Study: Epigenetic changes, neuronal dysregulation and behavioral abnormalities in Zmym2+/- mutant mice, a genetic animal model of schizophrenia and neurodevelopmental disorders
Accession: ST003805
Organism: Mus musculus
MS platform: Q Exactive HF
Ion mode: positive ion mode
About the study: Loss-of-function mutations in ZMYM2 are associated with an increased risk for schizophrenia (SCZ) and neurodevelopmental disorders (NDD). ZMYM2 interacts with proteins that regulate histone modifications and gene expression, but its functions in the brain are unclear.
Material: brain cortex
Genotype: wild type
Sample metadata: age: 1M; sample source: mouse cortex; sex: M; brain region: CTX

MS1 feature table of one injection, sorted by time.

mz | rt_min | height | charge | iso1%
101.071 | 7.98 | 4.8e5 | - | -
532.281 | 7.99 | 6.4e5 | 1 | 27
330.073 | 7.99 | 6.2e5 | - | -
348.044 | 7.99 | 3.2e5 | 1 | 12
198.186 | 7.99 | 1.5e6 | - | -
216.086 | 7.99 | 4.1e5 | - | -
421.959 | 7.99 | 3.7e5 | - | -
84.911 | 8.00 | 1.1e6 | - | -
116.035 | 8.00 | 7.5e5 | - | -
100.076 | 8.01 | 2.0e6 | - | -
198.186 | 8.01 | 1.5e6 | - | -
114.067 | 8.01 | 1.2e6 | - | -
288.290 | 8.01 | 7.5e5 | - | -
147.121 | 8.02 | 2.3e6 | 1 | 3
130.050 | 8.02 | 1.0e6 | - | -
209.957 | 8.02 | 7.7e5 | - | -
798.541 | 8.02 | 5.7e5 | 1 | 39
135.048 | 8.02 | 4.9e5 | - | -
772.525 | 8.02 | 4.2e5 | 1 | 48
86.909 | 8.02 | 5.0e5 | - | -
133.061 | 8.02 | 4.1e5 | - | -
118.061 | 8.02 | 3.5e5 | - | -
132.066 | 8.03 | 8.6e5 | - | -
86.909 | 8.03 | 5.5e5 | - | -
84.911 | 8.03 | 1.3e6 | - | -
86.060 | 8.03 | 1.1e6 | - | -
84.044 | 8.03 | 4.6e5 | - | -
193.983 | 8.04 | 3.0e5 | - | -
120.102 | 8.05 | 2.1e6 | - | -
88.039 | 8.05 | 1.5e6 | - | -
90.091 | 8.05 | 1.7e6 | - | -
132.066 | 8.05 | 1.2e6 | 1 | 5
74.024 | 8.05 | 3.2e5 | - | -
171.017 | 8.05 | 3.0e5 | - | -
124.087 | 8.05 | 1.7e6 | - | -
116.035 | 8.05 | 1.0e6 | - | -
196.170 | 8.05 | 8.7e5 | - | -
348.070 | 8.05 | 7.7e5 | 1 | 12
152.022 | 8.05 | 5.9e5 | - | -
102.091 | 8.05 | 3.1e5 | - | -
